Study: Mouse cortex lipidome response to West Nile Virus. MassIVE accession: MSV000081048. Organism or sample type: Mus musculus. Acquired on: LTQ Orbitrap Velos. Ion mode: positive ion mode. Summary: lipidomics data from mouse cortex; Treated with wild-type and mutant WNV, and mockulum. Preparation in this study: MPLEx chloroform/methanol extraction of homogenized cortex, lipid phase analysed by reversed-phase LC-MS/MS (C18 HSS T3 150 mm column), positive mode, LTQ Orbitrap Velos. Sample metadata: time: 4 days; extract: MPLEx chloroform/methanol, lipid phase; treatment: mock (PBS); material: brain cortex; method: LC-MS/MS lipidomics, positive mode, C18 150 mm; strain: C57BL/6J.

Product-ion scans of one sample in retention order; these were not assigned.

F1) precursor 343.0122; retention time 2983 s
MINOR (<10%): 73.073; 112.112; 136.067; 241.217; 327.989
MODERATE (10-40%): 325.836
MAJOR (>40%): 327.069

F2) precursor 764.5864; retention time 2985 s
MINOR (<10%): 93.069; 95.085; 107.085; 109.101; 123.117; 266.284; 324.984; 370.272; 666.461
MODERATE (10-40%): 579.525; 623.498
MAJOR (>40%): 184.073

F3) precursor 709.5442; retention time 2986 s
MINOR (<10%): 125.000; 187.081
MODERATE (10-40%): 185.077; 186.077
MAJOR (>40%): 184.073

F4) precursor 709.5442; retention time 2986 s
MINOR (<10%): 187.042
MODERATE (10-40%): 185.993
MAJOR (>40%): 183.971; 184.995

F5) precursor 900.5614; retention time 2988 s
MINOR (<10%): 329.165; 644.372; 701.540; 814.645; 865.118; 882.982; 885.733
MODERATE (10-40%): 512.368; 526.222; 528.614; 571.202; 572.397; 621.615; 642.876; 713.577; 734.639; 736.573; 760.482; 773.576; 792.354; 802.715; 812.639; 813.637; 838.858; 841.713; 857.740; 882.067
MAJOR (>40%): 715.546

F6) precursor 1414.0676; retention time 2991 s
MINOR (<10%): 722.547; 889.662; 890.615; 891.656; 1354.027
MODERATE (10-40%): 708.555; 720.584; 721.578
MAJOR (>40%): 706.668; 707.585

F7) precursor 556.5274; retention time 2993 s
MINOR (<10%): 362.139; 392.327; 498.351; 514.705
MODERATE (10-40%): 501.249
MAJOR (>40%): 500.320; 556.525

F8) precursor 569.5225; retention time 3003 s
MAJOR (>40%): 137.089; 343.384; 513.285; 551.146

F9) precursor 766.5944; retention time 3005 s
MINOR (<10%): 341.331; 421.445; 435.355; 446.435; 580.282; 592.693; 661.532; 667.625; 669.432; 731.885
MODERATE (10-40%): 184.048; 267.313; 290.340; 559.677; 586.736; 588.771; 624.294; 748.786; 749.415
MAJOR (>40%): 625.528; 668.611

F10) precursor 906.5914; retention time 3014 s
MINOR (<10%): 233.038; 787.500
MODERATE (10-40%): 225.016; 280.327; 281.075; 307.259; 343.358; 355.118; 359.162; 505.312; 599.613; 608.533; 651.887; 699.705; 701.984; 712.650; 819.849; 821.401; 822.163; 856.495; 861.597; 873.060; 888.013
MAJOR (>40%): 652.581; 721.671; 846.626; 888.998; 889.789

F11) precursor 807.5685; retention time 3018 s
MINOR (<10%): 125.000; 187.081
MODERATE (10-40%): 185.077; 186.077
MAJOR (>40%): 184.073

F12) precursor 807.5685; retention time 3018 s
MINOR (<10%): 187.070; 571.433
MODERATE (10-40%): 184.994; 185.994
MAJOR (>40%): 183.988

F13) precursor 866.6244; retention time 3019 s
MODERATE (10-40%): 183.995; 194.119; 271.154; 452.349; 461.358; 464.413; 568.338; 582.388; 602.378; 648.975; 674.385; 683.630; 698.563; 821.764
MAJOR (>40%): 385.358; 386.313; 622.709; 623.487; 654.398; 681.531; 729.530; 733.584; 769.665; 779.790; 806.738; 808.645; 835.310; 849.605

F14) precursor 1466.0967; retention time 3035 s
MINOR (<10%): 748.630; 915.692; 916.666; 1406.160
MODERATE (10-40%): 734.641; 746.623; 747.634
MAJOR (>40%): 732.690; 733.632

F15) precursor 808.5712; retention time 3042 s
MODERATE (10-40%): 185.036; 186.144
MAJOR (>40%): 184.071

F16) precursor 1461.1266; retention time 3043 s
MINOR (<10%): 711.643; 730.785; 731.598; 743.631; 746.602; 835.673; 912.748; 913.931; 916.526
MAJOR (>40%): 729.605; 732.612; 915.645

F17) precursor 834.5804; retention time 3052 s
MODERATE (10-40%): 395.294; 470.528; 506.339; 651.703; 723.533
MAJOR (>40%): 184.024; 549.314; 550.185; 551.180; 747.595

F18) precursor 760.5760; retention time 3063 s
MODERATE (10-40%): 184.122; 229.241; 394.962; 651.519
MAJOR (>40%): 185.962; 505.286

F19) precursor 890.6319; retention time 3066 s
MINOR (<10%): 314.013; 408.217; 506.476; 527.127; 577.830; 604.667; 623.434; 625.457; 672.271; 701.903; 705.613; 708.349; 750.562; 792.861; 805.494; 890.641
MODERATE (10-40%): 706.428; 803.613; 827.612; 832.637; 872.783
MAJOR (>40%): 707.430; 831.391

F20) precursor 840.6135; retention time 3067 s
MINOR (<10%): 208.203; 218.193; 241.154; 449.204; 464.332; 603.801; 621.660; 651.405; 700.743; 769.669; 782.580; 822.591
MODERATE (10-40%): 184.086; 521.702; 634.545; 652.743; 699.579; 740.833; 742.852; 809.482; 826.097; 828.234
MAJOR (>40%): 653.857; 654.756; 655.707; 657.430; 781.497; 840.616

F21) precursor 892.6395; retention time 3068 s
MINOR (<10%): 510.474
MODERATE (10-40%): 226.877; 323.196; 610.533; 623.490; 627.853; 652.396; 710.854; 716.221; 742.689; 783.677; 846.535; 878.456
MAJOR (>40%): 528.596; 608.164; 833.757; 875.708; 876.799

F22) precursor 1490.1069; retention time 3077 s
MINOR (<10%): 706.627; 707.661; 733.198; 759.395; 783.600; 915.710; 941.688; 1431.161
MODERATE (10-40%): 746.613; 772.651
MAJOR (>40%): 732.590; 758.615

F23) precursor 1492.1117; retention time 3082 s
MINOR (<10%): 734.656; 746.728; 747.583
MODERATE (10-40%): 748.776; 758.697; 760.708; 772.831; 1432.010
MAJOR (>40%): 732.687; 733.608; 759.675

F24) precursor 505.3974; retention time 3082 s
MODERATE (10-40%): 207.235; 343.187
MAJOR (>40%): 282.102; 283.034

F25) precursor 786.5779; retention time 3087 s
MINOR (<10%): 124.999; 187.081
MAJOR (>40%): 184.073; 185.076; 186.077

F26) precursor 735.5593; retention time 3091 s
MINOR (<10%): 125.000; 187.081
MODERATE (10-40%): 185.076; 186.077
MAJOR (>40%): 184.073

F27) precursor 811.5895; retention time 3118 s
MINOR (<10%): 125.000
MODERATE (10-40%): 185.077; 186.077
MAJOR (>40%): 184.073

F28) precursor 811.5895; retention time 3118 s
MINOR (<10%): 187.089
MODERATE (10-40%): 185.034; 186.020; 713.600
MAJOR (>40%): 184.028

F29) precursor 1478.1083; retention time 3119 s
MINOR (<10%): 734.592; 844.824; 1419.258
MODERATE (10-40%): 772.812; 903.718; 941.696
MAJOR (>40%): 720.634; 758.632

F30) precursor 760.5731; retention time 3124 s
MODERATE (10-40%): 185.068; 186.074
MAJOR (>40%): 183.996

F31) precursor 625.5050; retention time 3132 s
MINOR (<10%): 141.020; 186.083; 195.090; 212.112; 294.215
MODERATE (10-40%): 131.048; 143.047; 145.077; 155.053; 157.064; 159.089; 169.075; 171.071; 173.113; 183.150; 185.118; 197.100; 199.121; 201.111; 211.115; 213.126; 239.203; 240.181; 315.271; 367.280; 368.272
MAJOR (>40%): 313.268; 314.269

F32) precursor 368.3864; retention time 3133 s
MODERATE (10-40%): 137.015
MAJOR (>40%): 95.136; 350.517

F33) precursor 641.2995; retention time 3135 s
MINOR (<10%): 249.256; 283.353; 355.428; 623.164
MODERATE (10-40%): 340.052
MAJOR (>40%): 267.225; 624.256

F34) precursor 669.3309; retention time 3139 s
MODERATE (10-40%): 209.108; 295.100; 301.233; 413.226; 555.675; 567.355; 609.206; 627.491
MAJOR (>40%): 139.168; 405.399; 441.379; 508.430; 524.575; 534.658; 613.364; 622.559; 624.395; 634.678; 639.206; 651.656; 652.661

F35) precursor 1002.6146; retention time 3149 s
MINOR (<10%): 287.240; 398.180; 580.391; 609.810; 655.868; 738.706; 744.792; 808.726
MODERATE (10-40%): 269.175; 282.112; 339.352; 348.171; 350.300; 377.174; 393.090; 404.280; 419.398; 451.442; 537.363; 593.175; 717.413; 734.646; 861.645; 932.010; 959.607; 970.889
MAJOR (>40%): 983.820; 984.776

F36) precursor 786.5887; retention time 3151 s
MINOR (<10%): 185.945; 603.800; 645.574
MODERATE (10-40%): 185.058; 743.642
MAJOR (>40%): 183.987

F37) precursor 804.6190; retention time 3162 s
MINOR (<10%): 92.908; 98.864; 150.012; 196.827; 202.828; 611.198; 770.393
MODERATE (10-40%): 313.275; 599.510
MAJOR (>40%): 146.981; 184.073; 621.482

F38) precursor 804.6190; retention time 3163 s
MINOR (<10%): 529.388; 732.507; 762.943
MODERATE (10-40%): 184.054; 447.413; 621.677; 663.621; 747.484; 786.720
MAJOR (>40%): 745.644

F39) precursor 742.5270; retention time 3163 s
MINOR (<10%): 429.440; 457.459; 490.784; 502.477; 503.427; 643.673; 644.750; 698.530; 724.650
MODERATE (10-40%): 599.630; 683.565; 723.772
MAJOR (>40%): 600.567; 601.635

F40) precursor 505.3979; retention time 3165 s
MINOR (<10%): 283.108; 490.065
MODERATE (10-40%): 111.028; 417.708; 423.398; 433.495; 475.510; 488.918
MAJOR (>40%): 451.663; 487.652

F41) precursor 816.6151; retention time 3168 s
MINOR (<10%): 454.192; 504.454; 626.378; 676.279
MODERATE (10-40%): 718.707; 773.566
MAJOR (>40%): 675.554

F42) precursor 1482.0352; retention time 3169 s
MINOR (<10%): 92.012; 95.056; 124.998; 162.834; 185.076; 207.265; 297.119; 321.772; 357.003; 357.031; 405.155; 503.796; 649.489; 652.215; 993.031; 1120.765; 1168.515; 1249.225
MODERATE (10-40%): 599.499; 1297.946
MAJOR (>40%): 184.073

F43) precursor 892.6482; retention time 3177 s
MINOR (<10%): 329.186; 385.237; 480.278; 539.255; 564.391; 568.381; 618.171; 635.658; 651.803; 679.618; 704.861; 708.924; 710.200; 725.403; 730.486; 794.666; 836.807; 873.817; 875.680
MODERATE (10-40%): 707.615; 805.470; 892.643
MAJOR (>40%): 709.565; 833.438

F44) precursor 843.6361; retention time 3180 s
MINOR (<10%): 385.341; 460.428; 475.041; 484.431; 562.359; 578.543; 584.706; 625.756; 637.661; 660.704; 675.885; 746.511; 757.010; 757.729; 763.549; 788.926; 808.743; 816.774
MODERATE (10-40%): 184.167; 599.706; 657.674; 658.845; 661.598; 784.702
MAJOR (>40%): 659.729; 785.609; 786.721; 826.570

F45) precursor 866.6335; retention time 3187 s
MINOR (<10%): 266.047; 267.123; 311.300; 583.239; 681.542; 766.648; 769.500; 780.642
MODERATE (10-40%): 478.566; 539.437; 548.543; 625.824; 629.644; 683.716; 740.643; 742.842; 765.641; 768.575; 806.405; 807.612; 808.747; 810.412; 817.498; 849.562
MAJOR (>40%): 528.378; 725.802; 779.736; 848.396

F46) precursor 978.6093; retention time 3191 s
MINOR (<10%): 296.164; 351.313; 556.889
MODERATE (10-40%): 325.172; 344.256; 349.331; 354.264; 368.374; 377.093; 537.517; 547.857; 564.570; 586.696; 599.366; 627.491; 631.864; 653.614; 760.375; 778.544; 784.562; 839.116; 841.581; 918.801; 920.636; 935.583; 946.824; 959.856
MAJOR (>40%): 960.766

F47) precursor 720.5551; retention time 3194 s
MINOR (<10%): 185.999; 579.613; 677.639; 702.644
MODERATE (10-40%): 185.045
MAJOR (>40%): 183.997

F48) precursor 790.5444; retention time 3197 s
MINOR (<10%): 184.031; 628.649; 648.527; 692.720; 747.551
MODERATE (10-40%): 605.630; 610.713
MAJOR (>40%): 649.561

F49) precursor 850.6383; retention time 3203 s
MINOR (<10%): 791.528
MODERATE (10-40%): 421.468; 429.236; 584.432; 605.723; 687.598; 705.651; 745.802; 831.813; 832.693
MAJOR (>40%): 441.054; 655.768; 665.530

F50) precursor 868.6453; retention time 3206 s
MINOR (<10%): 262.161; 448.306; 584.449; 683.554
MODERATE (10-40%): 337.110; 340.078; 341.258; 368.323; 382.678; 546.275; 602.312; 603.363; 621.490; 649.677; 668.707; 722.443; 770.851; 799.200; 850.929
MAJOR (>40%): 727.789; 809.684

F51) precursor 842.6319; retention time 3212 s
MINOR (<10%): 658.570; 744.619; 783.627; 784.676; 824.658
MODERATE (10-40%): 655.652; 656.754; 701.591
MAJOR (>40%): 657.643
